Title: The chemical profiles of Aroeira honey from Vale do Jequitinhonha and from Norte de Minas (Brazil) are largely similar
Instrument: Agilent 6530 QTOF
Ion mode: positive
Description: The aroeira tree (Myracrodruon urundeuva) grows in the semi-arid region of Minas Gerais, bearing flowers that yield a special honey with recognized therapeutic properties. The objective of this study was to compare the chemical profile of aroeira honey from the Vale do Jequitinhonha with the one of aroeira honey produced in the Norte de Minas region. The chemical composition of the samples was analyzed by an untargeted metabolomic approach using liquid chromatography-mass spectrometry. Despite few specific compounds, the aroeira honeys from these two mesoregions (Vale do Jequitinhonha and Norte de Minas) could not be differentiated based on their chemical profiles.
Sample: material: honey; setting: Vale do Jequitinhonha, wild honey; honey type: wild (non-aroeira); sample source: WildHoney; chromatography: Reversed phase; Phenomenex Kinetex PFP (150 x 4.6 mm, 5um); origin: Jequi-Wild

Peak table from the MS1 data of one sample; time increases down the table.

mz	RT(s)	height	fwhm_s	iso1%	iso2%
303.122	187	2.0e3	5	-	-
128.107	187	1.5e3	6	-	-
342.149	187	1.4e3	9	-	-
361.168	187	1.4e3	12	-	-
140.958	187	1.3e3	5	-	-
207.027	187	1.3e3	4	-	-
174.114	187	1.1e3	7	-	-
513.044	187	1.1e3	19	-	-
137.964	187	9.5e2	3	-	-
315.088	188	2.4e3	5	-	-
276.077	188	1.9e3	8	-	-
156.103	188	1.8e3	5	-	-
190.143	188	1.7e3	7	-	-
507.132	188	1.2e3	6	-	-
282.143	188	1.2e3	6	-	-
185.003	188	1.0e3	12	-	-
233.137	188	9.0e2	29	-	-
316.995	188	3.1e3	29	-	-
281.064	188	1.3e3	3	-	-
345.071	188	1.1e3	6	-	-
178.073	188	9.2e2	8	-	-
161.066	189	2.9e3	9	-	-
279.042	189	1.6e3	4	-	-
185.040	189	1.4e3	12	-	-
242.066	189	1.2e3	4	-	-
247.042	189	1.2e3	4	-	-
100.956	189	1.1e3	23	-	-
240.086	189	1.0e3	5	-	-
332.133	189	9.9e2	5	-	-
173.029	189	9.5e2	6	-	-
196.953	189	9.2e2	10	-	-
168.065	189	2.5e3	6	-	-
170.081	189	2.0e3	5	-	-
149.057	189	1.2e3	7	-	-
337.160	189	1.2e3	7	-	-
242.105	189	1.1e3	3	-	-
332.098	189	9.6e2	6	-	-
142.086	190	2.3e3	7	-	-
102.093	190	1.4e3	4	-	-
112.955	190	1.3e3	23	-	-
113.023	190	1.2e3	7	-	-
139.040	190	1.1e3	10	-	-
128.042	190	1.0e3	8	-	-
481.098	190	1.0e3	8	-	-
127.071	190	9.7e2	6	-	-
114.092	190	2.6e3	5	-	-
219.019	190	1.7e3	11	-	-
200.045	190	1.7e3	4	-	-
249.041	191	9.9e2	9	-	-
481.147	191	9.5e2	9	-	-
111.007	191	9.4e2	5	-	-
182.081	191	2.5e3	5	-	-
243.942	191	1.1e3	8	-	-
129.008	191	1.0e3	2	-	-
363.081	192	2.9e3	5	-	-
241.944	192	2.2e3	131	-	-
144.981	192	1.4e3	40	-	-
132.102	192	1.3e3	5	-	-
330.155	192	1.2e3	5	-	-
281.069	192	1.1e3	4	-	-
166.961	192	1.1e3	14	-	-
329.170	192	1.0e3	3	-	-
353.304	192	1.0e3	17	-	-
205.058	192	8.8e2	4	-	-
241.028	192	1.6e3	18	-	-
180.976	192	1.6e3	15	-	-
412.147	192	1.2e3	5	-	-
101.007	192	1.1e3	10	-	-
363.127	192	1.0e3	4	-	-
513.052	192	9.7e2	10	-	-
174.990	193	2.2e3	26	-	-
286.092	193	1.7e3	5	-	-
138.966	193	1.6e3	7	-	-
305.121	193	1.5e3	6	-	-
258.110	193	1.0e3	5	-	-
805.261	193	1.0e3	4	-	-
157.098	193	3.0e3	4	-	-
207.031	193	1.2e3	10	-	-
303.152	193	1.0e3	6	-	-
511.164	193	9.4e2	3	-	-
186.113	194	1.7e3	5	-	-
311.008	194	8.9e2	3	-	-
354.142	194	1.5e3	10	-	-
358.113	194	1.3e3	4	-	-
329.135	194	9.7e2	3	-	-
297.240	194	9.7e2	10	-	-
176.968	194	8.8e2	7	-	-
109.944	195	2.1e3	2	-	-
122.967	195	1.7e3	6	-	-
301.017	195	1.1e3	11	-	-
192.974	195	9.0e2	5	-	-
122.097	195	2.1e3	9	-	-
138.964	195	1.9e3	12	-	-
359.093	195	1.3e3	5	-	-
205.030	195	9.4e2	5	-	-
189.011	196	1.6e3	7	-	-
273.184	196	9.1e2	6	-	-
271.264	196	8.9e2	3	-	-
166.084	196	9.9e2	6	-	-
330.114	197	2.0e3	3	-	-
126.067	197	1.2e3	3	-	-
140.069	197	1.1e3	6	-	-
321.116	197	9.5e2	4	-	-
263.074	198	1.7e3	6	-	-
235.013	198	1.4e3	15	-	-
161.065	198	1.4e3	3	-	-
244.942	198	1.7e3	19	-	-
280.106	199	2.2e3	5	-	-
234.143	199	1.8e3	4	-	-
142.992	199	1.5e3	10	-	-
142.947	199	8.9e2	10	-	-
217.004	199	8.8e2	14	-	-
261.095	199	2.8e3	6	-	-
302.143	199	2.6e3	7	-	-
129.015	199	1.3e3	6	-	-
141.959	199	1.1e3	10	-	-
254.998	199	9.4e2	3	-	-
129.053	199	9.1e2	4	-	-
102.128	199	8.9e2	9	-	-
437.062	199	8.9e2	5	-	-
100.933	200	1.5e3	29	-	-
230.102	200	1.4e3	4	-	-
133.032	200	1.3e3	6	-	-
314.119	200	9.5e2	4	-	-
136.991	200	9.4e2	7	-	-
161.062	200	1.6e3	9	-	-
184.096	200	1.5e3	4	-	-
260.111	200	1.4e3	6	-	-
310.146	200	1.3e3	4	-	-
172.098	200	1.2e3	2	-	-
112.994	200	1.1e3	10	-	-
182.964	200	1.0e3	4	-	-
326.084	200	1.0e3	8	-	-
155.018	200	9.9e2	15	-	-
273.095	200	8.8e2	8	-	-
100.957	201	1.3e3	5	-	-
196.952	201	1.1e3	4	-	-
163.075	201	2.5e3	3	-	-
252.108	201	2.0e3	4	-	-
150.058	201	1.5e3	7	-	-
333.114	201	1.4e3	9	-	-
333.080	201	1.3e3	13	-	-
144.066	201	1.1e3	16	-	-
182.034	201	1.1e3	5	-	-
393.137	202	2.4e3	5	-	-
374.181	202	2.1e3	3	-	-
186.113	202	1.6e3	5	-	-
288.144	202	1.4e3	3	-	-
348.165	202	1.4e3	4	-	-
344.167	202	1.3e3	5	-	-
140.108	202	1.3e3	4	-	-
334.095	202	1.2e3	3	-	-
298.120	202	1.1e3	8	-	-
159.024	202	1.1e3	3	-	-
188.091	202	1.0e3	5	-	-
182.082	202	3.2e3	3	-	-
470.187	202	3.2e3	3	-	-
382.142	202	3.0e3	5	-	-
522.217	202	3.0e3	3	32	-
689.209	202	2.7e3	3	-	-
363.088	202	2.5e3	8	-	-
114.091	202	2.0e3	3	-	-
344.136	202	2.0e3	4	-	-
504.207	202	1.9e3	3	-	-
383.146	202	1.9e3	3	-	-
293.055	202	1.8e3	4	-	-
240.018	202	1.8e3	2	-	-
640.208	202	1.8e3	4	-	-
511.159	202	1.7e3	3	-	-
423.146	202	1.6e3	4	-	-
436.194	202	1.6e3	3	-	-
305.121	202	1.6e3	5	-	-
126.055	202	1.6e3	4	-	-
123.045	202	1.4e3	5	-	-
300.143	202	1.4e3	5	-	-
346.114	202	1.4e3	5	-	-
319.067	202	1.3e3	5	-	-
247.044	202	1.2e3	4	-	-
318.152	202	1.2e3	7	-	-
539.126	202	1.1e3	2	-	-
525.131	202	1.1e3	5	-	-
430.170	202	1.1e3	4	-	-
196.098	202	1.1e3	4	-	-
332.134	202	1.1e3	3	-	-
301.050	202	1.0e3	5	-	-
288.108	202	1.0e3	4	-	-
271.081	202	1.0e3	5	-	-
443.129	202	9.5e2	5	-	-
462.198	202	9.5e2	3	-	-
140.003	202	9.3e2	2	-	-
210.077	203	3.3e3	3	-	-
311.076	203	3.3e3	4	-	-
313.089	203	3.0e3	5	-	-
510.113	203	2.9e3	3	-	-
392.193	203	2.6e3	3	-	-
358.149	203	2.4e3	4	-	-
180.100	203	2.4e3	3	-	-
154.050	203	2.3e3	3	-	-
128.109	203	2.0e3	4	-	-
493.152	203	1.9e3	4	-	-
184.060	203	1.7e3	3	-	-
363.127	203	1.7e3	4	-	-
246.556	203	1.7e3	2	-	-
168.066	203	1.6e3	3	-	-
474.164	203	1.6e3	3	-	-
346.023	203	1.5e3	3	-	-
258.093	203	1.5e3	3	-	-
315.156	203	1.5e3	25	-	-
214.109	203	1.5e3	4	-	-
145.009	203	1.4e3	5	-	-
454.197	203	1.4e3	5	-	-
507.118	203	1.3e3	3	-	-
510.151	203	1.2e3	5	-	-
142.086	203	1.2e3	5	-	-
381.996	203	1.1e3	3	-	-
449.127	203	1.1e3	7	-	-
129.055	203	1.0e3	8	-	-
376.163	203	8.9e2	5	-	-
215.016	203	8.7e2	12	-	-
270.134	203	1.5e3	5	-	-
102.128	203	1.5e3	9	-	-
316.132	203	1.1e3	4	-	-
143.017	204	1.2e3	4	-	-
169.036	204	1.6e3	4	-	-
122.966	204	1.4e3	8	-	-
168.956	204	8.8e2	8	-	-
326.119	205	1.1e3	3	-	-
275.107	205	1.4e3	6	-	-
435.062	205	1.2e3	4	-	-
160.110	205	1.2e3	4	-	-
212.927	205	9.8e2	8	-	-
367.115	206	1.2e3	5	-	-
353.304	206	1.1e3	11	-	-
441.301	206	1.0e3	8	-	-
188.129	206	1.7e3	7	-	-
219.017	206	1.4e3	11	-	-
185.044	206	9.6e2	4	-	-
327.069	207	2.1e3	8	-	-
125.023	207	2.0e3	29	-	-
170.118	207	1.2e3	6	-	-
219.048	207	3.3e3	68	-	-
140.958	207	1.9e3	25	-	-
381.088	208	2.5e3	4	-	-
146.083	208	1.7e3	8	-	-
180.976	208	1.2e3	5	-	-
106.972	208	1.1e3	8	-	-
236.148	208	1.1e3	6	-	-
497.057	208	1.0e3	8	-	-
233.064	208	9.9e2	7	-	-
270.969	209	1.2e3	7	-	-
114.969	209	1.1e3	38	-	-
203.093	209	9.7e2	5	-	-
114.064	209	1.4e3	2	-	-
264.993	209	1.2e3	8	-	-
419.315	209	1.1e3	9	-	-
258.109	209	9.4e2	7	-	-
174.991	210	2.2e3	46	-	-
298.117	210	1.1e3	11	-	-
102.944	211	9.2e2	33	-	-
179.072	211	8.9e2	19	-	-
381.092	211	2.1e3	4	-	-
146.080	211	1.6e3	8	-	-
287.075	211	1.4e3	14	-	-
175.021	211	1.1e3	9	-	-
239.018	211	9.8e2	13	-	-
145.008	212	1.4e3	20	-	-
125.929	212	9.4e2	8	-	-
109.945	212	1.4e3	5	-	-
124.992	213	1.4e3	13	-	-
175.919	213	1.1e3	12	-	-
286.960	213	1.0e3	9	-	-
435.056	213	1.2e3	11	-	-
289.091	213	1.1e3	9	-	-
113.000	213	8.9e2	7	-	-
201.009	213	8.8e2	7	-	-
204.056	214	2.3e3	36	-	-
254.996	214	1.3e3	15	-	-
203.097	214	1.1e3	5	-	-
420.149	214	9.3e2	6	-	-
122.057	214	1.3e3	2	-	-
271.263	214	9.1e2	13	-	-
136.988	215	9.5e2	6	-	-
100.954	215	9.2e2	4	-	-
100.957	216	1.3e3	19	-	-
392.288	216	1.0e3	17	-	-
193.932	216	1.0e3	13	-	-
141.959	216	9.9e2	8	-	-
124.964	216	9.6e2	8	-	-
122.970	216	1.5e3	4	-	-
419.319	216	9.2e2	7	-	-
381.096	217	2.3e3	22	-	-
441.298	217	1.4e3	61	-	-
252.957	217	1.3e3	5	-	-
312.143	217	1.6e3	12	-	-
393.298	218	2.9e3	24	26	-
381.088	218	2.2e3	8	-	-
260.114	218	9.4e2	4	-	-
104.107	218	1.1e3	5	-	-
122.967	219	1.6e3	23	-	-
353.306	219	1.2e3	6	-	-
180.974	219	1.2e3	14	-	-
114.062	219	1.2e3	10	-	-
109.944	219	1.9e3	4	-	-
149.059	220	1.8e3	7	-	-
297.240	220	1.3e3	25	-	-
330.086	220	1.1e3	4	-	-
255.267	220	1.1e3	5	-	-
180.977	220	1.5e3	6	-	-
141.003	220	1.3e3	14	-	-
234.149	220	1.3e3	32	-	-
113.060	220	9.5e2	12	-	-
174.969	220	9.5e2	6	-	-
254.995	221	1.0e3	5	-	-
298.113	221	8.8e2	4	-	-
304.073	221	1.7e3	20	-	-
140.002	221	1.3e3	9	-	-
121.992	221	1.1e3	6	-	-
491.138	221	9.1e2	15	-	-
256.083	222	3.1e3	9	-	-
167.998	222	1.8e3	9	-	-
247.079	222	1.6e3	11	-	-
107.070	222	1.1e3	5	-	-
273.185	222	1.0e3	18	-	-
159.024	222	9.7e2	17	-	-
280.107	222	9.6e2	6	-	-
120.907	222	9.5e2	11	-	-
348.100	222	9.3e2	8	-	-
382.149	223	1.6e3	13	-	-
296.074	223	1.3e3	9	-	-
110.071	223	1.8e3	24	-	-
170.999	223	1.3e3	4	-	-
150.114	223	1.0e3	6	-	-
135.079	223	8.8e2	12	-	-
353.302	224	1.1e3	13	-	-
196.953	224	1.1e3	14	-	-
144.980	224	9.1e2	5	-	-
140.957	224	2.0e3	14	-	-
114.066	224	1.2e3	7	-	-
234.987	225	8.9e2	6	-	-
330.089	225	1.7e3	19	-	-
276.143	225	1.2e3	4	-	-
105.034	225	9.8e2	14	-	-
161.059	226	1.6e3	13	21	-
216.980	226	1.0e3	6	-	-
465.123	226	9.5e2	12	-	-
175.022	226	1.1e3	8	-	-
342.157	226	1.0e3	12	-	-
241.029	227	1.4e3	14	-	-
207.032	227	1.2e3	21	-	-
141.004	227	1.1e3	14	-	-
330.153	227	1.0e3	9	-	-
329.168	227	1.1e3	6	-	-
235.016	227	9.7e2	6	-	-
126.967	227	9.3e2	4	-	-
144.982	228	1.1e3	8	-	-
245.066	228	9.1e2	6	-	-
312.128	229	9.7e2	9	-	-
419.318	229	9.2e2	7	-	-
250.087	229	1.1e3	14	-	-
116.070	230	1.3e3	5	-	-
235.120	230	1.1e3	11	-	-
243.941	230	1.0e3	4	-	-
204.059	230	1.0e3	3	-	-
345.059	230	2.0e3	21	25	-
297.244	230	1.1e3	6	-	-
378.177	230	1.0e3	6	-	-
254.998	230	9.6e2	7	-	-
100.956	231	1.2e3	21	-	-
226.074	231	1.1e3	9	-	-
280.101	231	8.7e2	3	-	-
149.060	231	1.4e3	6	-	-
315.160	231	1.1e3	6	-	-
245.073	231	1.0e3	6	-	-
215.140	232	1.3e3	13	-	-
303.146	232	9.2e2	8	-	-
218.929	232	8.9e2	4	-	-
167.034	232	1.5e3	25	-	-
152.071	233	1.3e3	10	-	-
126.967	233	1.1e3	9	-	-
382.148	233	1.7e3	14	-	-
138.052	233	1.1e3	3	-	-
298.994	233	1.1e3	6	-	-
289.090	233	1.0e3	16	-	-
267.060	234	1.8e3	8	-	-
122.055	234	1.3e3	19	-	-
378.176	234	1.1e3	11	-	-
216.980	234	9.2e2	11	-	-
407.117	234	1.5e3	11	-	-
110.955	234	9.0e2	5	-	-
198.931	235	1.2e3	16	-	-
105.034	235	1.2e3	8	-	-
150.113	235	8.8e2	10	-	-
241.028	236	1.2e3	17	-	-
146.085	236	1.2e3	5	-	-
330.084	236	1.1e3	6	-	-
155.975	236	1.1e3	9	-	-
167.997	236	2.0e3	7	-	-
140.003	236	1.4e3	5	-	-
130.993	236	1.2e3	21	-	-
121.991	236	1.1e3	10	-	-
